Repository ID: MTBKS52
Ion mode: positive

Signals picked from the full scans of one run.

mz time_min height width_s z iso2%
347.115 3.55 1.4e2 3 - -
743.143 3.55 1.2e2 3 - -
585.102 3.59 8.7e1 3 - -
582.110 3.60 3.6e3 3 1 -
1161.185 3.60 5.8e2 2 1 -
1741.263 3.60 2.1e2 2 - -
1215.096 3.60 1.1e2 2 - -
436.148 3.61 2.3e2 12 1 -
563.095 3.61 2.3e2 4 - -
580.099 3.61 2.0e2 3 - -
579.090 3.61 1.6e2 3 - -
613.093 3.61 1.4e2 5 - -
608.058 3.61 9.7e1 4 - -
438.158 3.64 1.2e2 3 - -
177.052 3.64 1.4e2 4 - -
727.146 3.66 8.6e1 3 - -
401.138 3.70 1.9e2 3 1 -
773.140 3.70 1.1e2 4 - -
743.136 3.71 1.5e2 3 - -
595.117 3.77 2.1e2 3 1 -
583.816 3.79 2.0e2 4 - -
265.145 3.79 9.1e1 3 - -
581.065 3.80 7.6e3 2 - -
582.106 3.80 5.5e3 4 1 9
1741.260 3.80 7.7e2 3 1 42
1161.182 3.80 6.4e2 3 1 21
563.094 3.80 3.6e2 4 - -
582.828 3.80 2.1e2 2 2 -
293.104 3.80 1.3e2 3 - -
564.105 3.80 9.9e1 7 - -
608.058 3.80 9.5e1 7 - -
581.673 3.80 8.6e1 3 - -
580.098 3.81 3.2e2 7 - -
1214.089 3.81 1.4e2 6 1 -
579.092 3.81 3.3e2 4 - -
613.094 3.81 2.3e2 8 - -
727.151 3.83 1.2e2 3 1 -
406.142 3.85 1.2e2 11 - -
564.098 3.86 9.3e1 4 - -
603.085 3.86 9.0e1 7 - -
634.011 3.86 8.6e1 7 - -
245.178 3.86 2.5e2 2 - -
1725.277 3.87 1.2e2 2 - -
566.114 3.88 3.1e3 3 1 7
547.104 3.88 2.7e2 3 - -
1145.195 3.88 2.5e2 3 1 -
1129.204 3.89 1.6e2 2 1 -
233.077 3.90 1.2e2 2 - -
643.100 3.92 1.2e2 5 1 -
612.120 3.92 4.1e3 3 1 9
449.079 3.92 3.5e2 3 - -
1221.193 3.92 1.9e2 2 - -
1274.099 3.92 1.2e2 3 - -
615.096 3.92 1.1e2 2 - -
610.108 3.93 2.6e2 3 - -
664.020 3.93 1.8e2 4 - -
643.107 3.93 1.6e2 4 - -
665.030 3.93 1.4e2 4 1 30
609.097 3.93 1.2e2 4 - -
515.101 3.94 1.3e2 3 - -
787.138 3.96 9.4e1 4 - -
727.147 3.97 2.7e2 3 1 -
175.148 3.98 9.0e1 3 - -
595.118 4.00 5.3e2 3 1 12
337.036 4.01 2.2e2 6 - -
652.757 4.03 2.0e2 4 2 -
1182.099 4.05 1.4e2 3 1 -
452.198 4.05 1.0e2 3 1 -
566.108 4.06 5.5e3 3 1 7
547.102 4.06 6.0e2 4 1 -
1693.284 4.06 5.5e2 2 1 -
1129.195 4.06 4.6e2 3 1 -
245.177 4.06 2.3e2 3 - -
567.305 4.06 1.8e2 3 - -
1696.304 4.06 1.1e2 3 - -
565.671 4.06 9.9e1 3 - -
587.097 4.06 8.5e1 6 1 -
566.634 4.07 1.5e2 4 - -
956.037 4.08 1.2e2 3 - -
340.053 4.08 7.8e2 3 - -
341.062 4.08 1.9e2 4 - -
957.053 4.08 1.1e2 3 1 35
729.982 4.09 1.2e2 2 - -
611.113 4.10 3.3e2 4 1 -
437.966 4.10 9.2e1 5 - -
431.072 4.11 8.9e1 3 - -
449.067 4.12 2.9e3 2 - -
450.080 4.12 1.0e3 3 1 -
773.126 4.14 3.2e3 3 1 13
1129.199 4.15 1.4e2 3 1 23
565.086 4.16 6.3e3 2 - -
566.114 4.16 3.5e3 4 1 -
547.103 4.16 3.9e2 4 - -
1183.106 4.17 9.3e1 3 - -
237.182 4.25 1.0e2 3 - -
596.123 4.29 3.4e3 3 1 -
433.086 4.29 3.5e2 4 1 -
648.024 4.29 1.7e2 3 - -
649.031 4.29 1.6e2 3 1 27
1242.113 4.29 1.4e2 4 1 -
